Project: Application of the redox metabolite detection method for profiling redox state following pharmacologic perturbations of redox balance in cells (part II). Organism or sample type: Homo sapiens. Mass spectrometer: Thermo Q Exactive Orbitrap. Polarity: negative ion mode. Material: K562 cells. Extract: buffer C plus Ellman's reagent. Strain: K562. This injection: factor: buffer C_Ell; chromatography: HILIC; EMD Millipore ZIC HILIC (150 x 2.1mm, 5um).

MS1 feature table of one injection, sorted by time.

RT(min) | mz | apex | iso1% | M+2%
10.92 | 421.227 | 2.3e5 | - | -
10.92 | 353.508 | 1.2e5 | 39 | -
10.92 | 313.463 | 6.1e4 | - | -
10.93 | 261.008 | 8.2e5 | 10 | 4
10.93 | 173.009 | 6.8e5 | - | -
10.93 | 723.915 | 5.7e5 | 26 | -
10.93 | 603.967 | 4.2e5 | - | -
10.93 | 312.464 | 3.3e5 | 24 | -
10.93 | 708.026 | 2.3e5 | - | -
10.93 | 627.935 | 1.6e5 | 25 | -
10.93 | 365.037 | 1.5e5 | - | -
10.93 | 112.988 | 1.5e5 | - | -
10.93 | 739.893 | 1.4e5 | - | -
10.93 | 467.046 | 1.2e5 | - | -
10.93 | 745.900 | 1.2e5 | - | -
10.93 | 647.920 | 1.0e5 | - | -
10.93 | 309.047 | 8.7e4 | - | -
10.93 | 424.042 | 8.2e4 | - | -
10.93 | 223.029 | 8.2e4 | - | -
10.93 | 241.217 | 7.9e4 | - | -
10.93 | 317.033 | 6.4e4 | - | -
10.93 | 92.022 | 5.9e4 | - | -
10.95 | 535.037 | 7.0e5 | 19 | 4
10.97 | 203.068 | 2.8e5 | - | -
10.97 | 170.997 | 1.7e5 | - | -
10.97 | 573.950 | 9.0e4 | - | -
10.97 | 558.913 | 9.0e4 | - | -
10.97 | 576.951 | 9.0e4 | 69 | -
10.97 | 168.013 | 8.9e4 | - | -
10.97 | 546.970 | 8.6e4 | - | -
10.97 | 291.038 | 8.3e4 | - | -
10.97 | 143.035 | 7.4e4 | - | -
10.97 | 220.147 | 6.9e4 | - | -
10.99 | 641.915 | 1.9e5 | 14 | -
10.99 | 497.056 | 1.6e5 | - | -
11.00 | 625.938 | 8.6e5 | 31 | -
11.00 | 516.973 | 8.0e5 | 42 | -
11.00 | 264.474 | 5.6e5 | 5 | -
11.00 | 392.904 | 3.7e5 | 18 | 14
11.00 | 561.948 | 1.9e5 | - | -
11.00 | 182.997 | 1.8e5 | - | -
11.00 | 226.996 | 1.7e5 | - | -
11.00 | 524.963 | 1.7e5 | 41 | -
11.00 | 152.927 | 1.3e5 | - | -
11.00 | 119.035 | 1.2e5 | - | -
11.00 | 252.491 | 1.2e5 | - | -
11.00 | 155.000 | 1.1e5 | - | -
11.00 | 469.030 | 1.0e5 | - | -
11.00 | 565.962 | 8.9e4 | 36 | -
11.00 | 528.460 | 8.7e4 | - | -
11.00 | 135.045 | 8.3e4 | - | -
11.00 | 184.002 | 8.1e4 | - | -
11.00 | 102.056 | 7.8e4 | - | -
11.00 | 547.966 | 7.0e4 | - | -
11.00 | 335.158 | 6.6e4 | - | -
11.00 | 116.035 | 6.4e4 | - | -
11.00 | 383.048 | 6.4e4 | - | -
11.02 | 543.935 | 3.4e5 | 18 | -
11.04 | 134.047 | 7.9e5 | 10 | -
11.04 | 545.969 | 4.1e5 | - | -
11.04 | 90.971 | 3.6e5 | - | -
11.04 | 346.056 | 2.8e5 | - | -
11.04 | 135.035 | 2.0e5 | - | -
11.04 | 549.939 | 1.6e5 | - | -
11.04 | 629.252 | 1.5e5 | - | -
11.04 | 533.206 | 1.3e5 | - | -
11.04 | 126.499 | 9.0e4 | - | -
11.04 | 111.020 | 7.7e4 | - | -
11.04 | 554.494 | 6.8e4 | - | -
11.04 | 435.019 | 6.5e4 | - | -
11.04 | 367.487 | 6.2e4 | - | -
11.04 | 535.947 | 5.9e4 | - | -
11.06 | 546.503 | 2.1e5 | 31 | -
11.06 | 440.999 | 8.0e4 | - | -
11.08 | 152.986 | 4.6e5 | - | -
11.08 | 415.037 | 3.5e5 | 19 | -
11.08 | 438.983 | 3.3e5 | 15 | -
11.08 | 456.994 | 2.2e5 | 21 | -
11.08 | 271.464 | 1.4e5 | - | -
11.08 | 519.191 | 1.2e5 | - | -
11.08 | 530.960 | 1.0e5 | 43 | -
11.08 | 273.025 | 9.4e4 | - | -
11.08 | 100.040 | 8.7e4 | - | -
11.08 | 88.040 | 8.2e4 | - | -
11.08 | 522.042 | 6.8e4 | - | -
11.08 | 185.155 | 6.8e4 | - | -
11.08 | 136.040 | 6.0e4 | - | -
11.08 | 323.029 | 6.0e4 | - | -
11.11 | 135.026 | 2.6e5 | - | -
11.11 | 272.000 | 2.1e5 | - | -
11.11 | 308.978 | 1.7e5 | - | -
11.11 | 536.960 | 1.6e5 | - | -
11.11 | 565.095 | 1.5e5 | - | -
11.11 | 328.938 | 1.3e5 | - | -
11.11 | 135.024 | 1.1e5 | - | -
11.11 | 547.004 | 9.7e4 | 65 | -
11.11 | 387.093 | 9.3e4 | - | -
11.11 | 197.996 | 8.6e4 | - | -
11.11 | 453.021 | 7.7e4 | - | -
11.11 | 346.949 | 6.4e4 | - | -
11.13 | 289.116 | 7.1e5 | 13 | -
11.13 | 565.085 | 8.6e4 | - | -
11.15 | 135.036 | 2.6e5 | - | -
11.15 | 685.011 | 2.2e5 | 22 | -
11.15 | 587.032 | 1.9e5 | 20 | -
11.15 | 304.982 | 1.8e5 | - | -
11.15 | 527.066 | 1.5e5 | - | -
11.15 | 782.989 | 7.9e4 | - | -
11.15 | 135.019 | 6.6e4 | - | -
11.15 | 74.994 | 6.4e4 | - | -
11.18 | 189.052 | 5.1e5 | - | -
11.18 | 407.028 | 2.5e5 | - | -
11.18 | 742.072 | 1.9e5 | 29 | -
11.18 | 326.974 | 1.6e5 | - | -
11.18 | 122.033 | 9.5e4 | - | -
11.18 | 116.072 | 8.1e4 | - | -
11.18 | 332.063 | 8.0e4 | - | -
11.18 | 348.026 | 6.7e4 | - | -
11.18 | 351.038 | 6.7e4 | - | -
11.20 | 319.044 | 1.0e6 | 10 | 3
11.20 | 536.069 | 2.1e5 | 16 | -
11.22 | 426.956 | 5.2e5 | 19 | 9
11.22 | 228.997 | 1.7e5 | - | -
11.22 | 362.052 | 1.3e5 | - | -
11.26 | 115.077 | 4.8e5 | - | -
11.26 | 425.039 | 3.2e5 | 10 | -
11.26 | 135.971 | 2.1e5 | - | -
11.26 | 178.051 | 1.4e5 | - | -
11.26 | 197.995 | 1.3e5 | - | -
11.26 | 417.022 | 1.1e5 | - | -
11.26 | 292.924 | 7.7e4 | - | -
11.26 | 196.985 | 5.9e4 | - | -
11.29 | 175.036 | 9.7e5 | 5 | -
11.29 | 132.030 | 8.7e5 | - | -
11.29 | 467.045 | 5.5e5 | 14 | -
11.29 | 563.115 | 3.8e5 | 22 | 6
11.29 | 349.055 | 2.7e5 | - | -
11.29 | 476.959 | 1.5e5 | - | -
11.29 | 368.009 | 1.4e5 | - | -
11.29 | 199.001 | 1.3e5 | - | -
11.29 | 766.023 | 1.1e5 | - | -
11.29 | 309.507 | 8.4e4 | - | -
11.29 | 574.937 | 7.1e4 | - | -
11.29 | 435.067 | 6.8e4 | - | -
11.29 | 511.106 | 6.2e4 | - | -
11.29 | 447.063 | 5.9e4 | - | -
11.31 | 401.061 | 9.7e5 | 12 | 4
11.31 | 519.053 | 4.0e5 | 17 | 8
11.31 | 378.982 | 2.1e5 | 3 | -
11.33 | 91.022 | 8.5e5 | - | -
11.33 | 445.016 | 5.2e5 | - | -
11.33 | 254.991 | 2.5e5 | 7 | -
11.33 | 151.038 | 1.9e5 | - | -
11.33 | 415.006 | 1.7e5 | - | -
11.33 | 347.003 | 1.7e5 | 13 | -
11.33 | 523.058 | 1.3e5 | - | -
11.33 | 295.886 | 1.3e5 | - | -
11.33 | 112.988 | 1.3e5 | - | -
11.33 | 310.958 | 7.7e4 | - | -
11.33 | 788.005 | 7.3e4 | - | -
11.33 | 489.027 | 7.2e4 | - | -
11.33 | 685.115 | 6.0e4 | 40 | -
11.33 | 239.140 | 5.9e4 | - | -
11.35 | 459.067 | 3.3e5 | 23 | -
11.35 | 373.101 | 2.8e5 | 15 | -
11.35 | 545.103 | 6.4e4 | - | -
11.37 | 489.077 | 7.3e5 | 15 | 4
11.37 | 340.969 | 4.3e5 | 7 | -
11.37 | 152.989 | 3.1e5 | - | -
11.37 | 400.994 | 2.7e5 | 14 | -
11.37 | 208.988 | 7.5e4 | - | -
11.37 | 580.026 | 6.7e4 | - | -
11.37 | 325.066 | 6.7e4 | - | -
11.38 | 372.004 | 2.6e5 | - | -
11.38 | 399.998 | 6.7e4 | - | -
11.40 | 370.979 | 1.0e6 | 6 | 3
11.40 | 241.012 | 6.9e5 | 7 | -
11.40 | 275.089 | 2.4e5 | 13 | -
11.40 | 155.000 | 1.6e5 | - | -
11.40 | 338.989 | 1.1e5 | - | -
11.40 | 416.954 | 9.8e4 | - | -
11.40 | 201.136 | 9.3e4 | - | -
11.40 | 282.953 | 8.8e4 | - | -
11.40 | 427.006 | 8.1e4 | - | -
11.40 | 142.999 | 7.3e4 | - | -
11.44 | 282.963 | 2.2e5 | - | -
11.44 | 241.060 | 1.8e5 | - | -
11.44 | 304.945 | 1.6e5 | - | -
11.44 | 197.996 | 1.2e5 | - | -
11.44 | 557.998 | 1.1e5 | 29 | -
11.44 | 206.968 | 1.1e5 | - | -
11.44 | 361.019 | 1.1e5 | - | -
11.44 | 368.060 | 8.3e4 | - | -
11.44 | 326.927 | 6.0e4 | - | -
11.47 | 371.539 | 4.4e5 | 29 | -
11.47 | 744.088 | 4.3e5 | 29 | -
11.47 | 440.133 | 3.6e5 | 25 | 6
11.47 | 402.012 | 2.7e5 | - | -
11.47 | 219.563 | 2.2e5 | - | -
11.47 | 197.977 | 1.5e5 | - | -
11.47 | 169.098 | 7.7e4 | - | -
11.51 | 402.922 | 1.1e5 | - | -
11.51 | 136.965 | 9.8e4 | - | -
11.51 | 625.938 | 8.8e4 | - | -
11.51 | 289.068 | 7.8e4 | - | -
11.51 | 135.036 | 7.4e4 | - | -
11.51 | 206.031 | 6.9e4 | - | -
11.51 | 348.956 | 6.1e4 | - | -
11.55 | 152.989 | 3.3e5 | - | -
11.55 | 412.883 | 1.2e5 | - | -
11.55 | 434.865 | 1.0e5 | - | -
11.55 | 254.914 | 1.0e5 | - | -
11.55 | 308.058 | 6.7e4 | - | -
11.57 | 314.906 | 3.2e5 | - | -
11.57 | 395.024 | 2.6e5 | - | -
11.58 | 149.009 | 2.7e5 | - | -
11.58 | 643.120 | 2.2e5 | 21 | 19
11.58 | 297.883 | 1.0e5 | - | -
11.58 | 321.055 | 7.7e4 | 38 | -
11.58 | 95.980 | 7.4e4 | - | -
11.62 | 216.929 | 5.1e5 | - | -
11.62 | 336.888 | 1.5e5 | - | -
11.62 | 112.988 | 1.2e5 | - | -
11.62 | 220.900 | 1.1e5 | - | -
11.62 | 224.916 | 6.9e4 | - | -
11.66 | 367.053 | 2.7e5 | - | -
11.66 | 146.046 | 2.3e5 | - | -
11.66 | 338.067 | 1.4e5 | 12 | -
11.66 | 158.944 | 1.1e5 | - | -
11.66 | 190.036 | 9.6e4 | - | -
11.66 | 328.990 | 6.4e4 | - | -
11.69 | 143.108 | 7.4e5 | - | -
11.69 | 205.036 | 2.3e5 | - | -
11.69 | 198.918 | 1.5e5 | - | -
11.73 | 199.970 | 5.1e5 | - | -
11.73 | 168.982 | 4.2e5 | - | -
11.73 | 385.063 | 9.5e4 | - | -
11.73 | 201.965 | 6.0e4 | - | -
11.75 | 374.998 | 5.8e5 | 10 | -
11.75 | 380.544 | 1.4e5 | - | -
11.77 | 352.969 | 1.8e5 | 9 | -
11.77 | 210.034 | 1.8e5 | - | -
11.77 | 286.934 | 9.6e4 | - | -
11.77 | 264.952 | 8.2e4 | - | -
11.77 | 384.912 | 7.8e4 | - | -
11.77 | 197.999 | 6.6e4 | - | -
11.79 | 334.958 | 8.6e5 | 7 | 3
11.79 | 236.024 | 1.6e5 | 10 | -
11.79 | 244.953 | 1.2e5 | - | -
11.80 | 121.030 | 1.1e6 | - | -
11.80 | 377.014 | 7.3e5 | 9 | -
11.80 | 359.003 | 5.5e5 | 10 | -
11.80 | 452.083 | 3.0e5 | 19 | 6
11.80 | 343.008 | 2.4e5 | 8 | -
11.80 | 465.983 | 2.0e5 | - | -
11.80 | 562.949 | 1.9e5 | 23 | -
11.80 | 148.965 | 1.1e5 | - | -
11.80 | 306.067 | 8.9e4 | 48 | -
11.80 | 279.036 | 6.9e4 | - | -
11.84 | 91.022 | 8.5e5 | - | -
11.84 | 633.130 | 3.3e5 | 29 | 10
11.84 | 731.108 | 1.2e5 | - | -
11.84 | 709.126 | 9.6e4 | - | -
11.84 | 219.969 | 8.2e4 | - | -
11.84 | 617.155 | 7.2e4 | 23 | -
11.84 | 753.091 | 6.8e4 | - | -
11.84 | 667.068 | 6.3e4 | 38 | -
11.84 | 655.112 | 6.2e4 | 26 | -
11.86 | 225.538 | 1.1e5 | - | -
11.87 | 89.024 | 7.5e5 | - | -
11.87 | 588.077 | 5.7e5 | 16 | 4
11.87 | 179.020 | 2.7e5 | - | -
11.87 | 275.089 | 1.9e5 | 12 | -
11.87 | 293.534 | 8.8e4 | 23 | -
11.87 | 335.017 | 6.4e4 | - | -
11.87 | 156.943 | 6.3e4 | - | -
11.87 | 122.968 | 6.3e4 | - | -
11.91 | 265.020 | 1.8e5 | - | -
11.91 | 100.988 | 1.0e5 | - | -
11.91 | 281.015 | 8.4e4 | - | -
11.95 | 261.073 | 8.7e5 | 11 | 2
11.95 | 186.965 | 1.6e5 | - | -
11.95 | 313.005 | 1.2e5 | - | -
11.95 | 273.002 | 1.1e5 | - | -
11.95 | 208.947 | 1.0e5 | - | -
11.95 | 297.000 | 9.0e4 | - | -
11.95 | 110.970 | 8.2e4 | - | -
11.95 | 338.005 | 6.3e4 | - | -
11.98 | 78.959 | 5.9e5 | - | -
11.98 | 247.057 | 5.3e5 | 9 | -
11.98 | 229.047 | 1.8e5 | 8 | -
11.98 | 427.054 | 7.9e4 | - | -
11.98 | 300.951 | 7.7e4 | - | -
11.98 | 345.025 | 7.4e4 | - | -
12.00 | 282.953 | 4.7e5 | - | -
12.00 | 264.943 | 4.4e5 | - | -
12.00 | 370.970 | 6.2e4 | - | -
12.02 | 372.986 | 6.0e5 | 7 | 5
12.02 | 306.998 | 3.5e5 | 14 | -
12.02 | 194.937 | 3.0e5 | - | -
12.02 | 520.909 | 2.9e5 | 10 | -
12.02 | 493.947 | 2.5e5 | 32 | -
12.02 | 304.982 | 1.7e5 | - | -
12.02 | 624.894 | 1.6e5 | 13 | -
12.02 | 216.919 | 1.4e5 | - | -
12.02 | 526.911 | 1.2e5 | 22 | -
12.04 | 272.992 | 3.7e5 | 6 | -
12.06 | 98.956 | 1.0e6 | - | -
12.06 | 602.912 | 5.6e5 | - | -
12.06 | 268.997 | 2.5e5 | 8 | -
12.06 | 174.938 | 1.5e5 | - | -
12.06 | 204.999 | 1.1e5 | - | -
12.06 | 482.925 | 9.8e4 | - | -
12.06 | 353.005 | 6.4e4 | - | -
12.06 | 472.978 | 6.4e4 | - | -
12.08 | 618.878 | 1.5e5 | 14 | -
12.09 | 290.968 | 4.3e5 | 7 | -
12.09 | 323.029 | 3.8e5 | 12 | -
12.09 | 176.917 | 3.6e5 | - | -
12.09 | 442.018 | 3.5e5 | 17 | -
12.09 | 966.936 | 2.7e5 | - | -
12.09 | 392.904 | 2.3e5 | 14 | 9
12.09 | 492.933 | 1.8e5 | - | -
12.09 | 988.913 | 1.6e5 | 25 | -
12.09 | 111.020 | 1.5e5 | - | -
12.09 | 722.863 | 1.1e5 | - | -
12.09 | 522.941 | 1.1e5 | 25 | 24
12.09 | 496.989 | 8.6e4 | - | -
12.09 | 716.849 | 8.2e4 | - | -
12.09 | 157.087 | 7.9e4 | - | -
12.09 | 200.994 | 7.9e4 | - | -
12.09 | 75.045 | 7.1e4 | - | -
12.09 | 539.985 | 6.6e4 | - | -
12.11 | 602.900 | 3.4e5 | 29 | 36
12.11 | 580.930 | 1.6e5 | 5 | -
12.11 | 388.936 | 1.5e5 | - | -
12.13 | 91.022 | 8.9e5 | - | -
12.13 | 143.108 | 7.6e5 | - | -
12.13 | 138.971 | 6.5e5 | - | -
12.13 | 118.942 | 5.3e5 | - | -
12.13 | 195.927 | 3.8e5 | - | -
12.13 | 97.959 | 2.3e5 | - | -
12.13 | 152.918 | 1.5e5 | - | -
12.13 | 112.988 | 1.3e5 | - | -
12.13 | 314.877 | 1.0e5 | - | -
12.13 | 359.990 | 1.0e5 | - | -
12.13 | 300.945 | 8.9e4 | - | -
12.13 | 121.041 | 8.1e4 | - | -
12.13 | 136.940 | 7.9e4 | - | -
12.13 | 169.124 | 6.5e4 | - | -
12.13 | 232.884 | 6.4e4 | - | -
12.13 | 213.186 | 6.3e4 | - | -
12.17 | 85.030 | 4.4e5 | - | -
12.17 | 336.859 | 2.6e5 | - | -
12.17 | 252.960 | 1.7e5 | - | -
12.17 | 218.905 | 1.4e5 | - | -
12.17 | 330.842 | 1.2e5 | - | -
12.17 | 158.925 | 1.1e5 | - | -
12.17 | 314.865 | 1.0e5 | - | -
12.17 | 211.001 | 7.4e4 | - | -
12.17 | 335.990 | 6.9e4 | - | -
12.17 | 124.994 | 6.4e4 | - | -
12.19 | 437.926 | 9.7e4 | - | -
12.20 | 288.987 | 8.9e5 | 7 | 5
12.20 | 415.956 | 5.9e5 | 9 | 5
12.20 | 436.957 | 5.8e5 | 10 | -
12.20 | 186.005 | 4.0e5 | - | -
12.20 | 212.989 | 2.9e5 | - | -
12.20 | 142.015 | 1.7e5 | - | -
12.20 | 556.908 | 1.4e5 | 16 | -
12.20 | 391.033 | 1.1e5 | 6 | -
12.20 | 822.962 | 6.5e4 | - | -
12.20 | 456.809 | 6.3e4 | - | -
12.20 | 310.957 | 6.0e4 | - | -
12.24 | 191.029 | 2.2e5 | - | -
12.24 | 259.023 | 2.0e5 | 13 | -
12.24 | 294.994 | 1.2e5 | - | -
12.24 | 313.983 | 6.9e4 | - | -
12.24 | 241.012 | 6.2e4 | - | -
12.24 | 171.067 | 6.1e4 | - | -
12.26 | 458.938 | 2.4e5 | 11 | -
12.27 | 168.991 | 3.9e5 | - | -
12.27 | 310.969 | 1.7e5 | - | -
12.27 | 678.990 | 9.3e4 | 8 | -
12.27 | 231.000 | 9.1e4 | - | -
12.27 | 155.108 | 9.0e4 | - | -
12.27 | 844.943 | 8.1e4 | - | -
12.27 | 624.894 | 6.8e4 | - | -
12.27 | 124.040 | 6.8e4 | - | -
12.27 | 409.044 | 6.0e4 | 32 | -
12.31 | 216.981 | 9.3e5 | 9 | -
12.31 | 360.971 | 4.6e5 | - | -
12.31 | 124.017 | 4.4e5 | 10 | -
12.31 | 213.002 | 1.1e5 | - | -
12.31 | 123.009 | 1.1e5 | - | -
12.31 | 185.155 | 8.4e4 | - | -
12.31 | 552.999 | 7.6e4 | - | -
12.31 | 205.036 | 6.1e4 | - | -
12.35 | 78.959 | 4.4e5 | - | -
12.35 | 414.972 | 1.3e5 | - | -
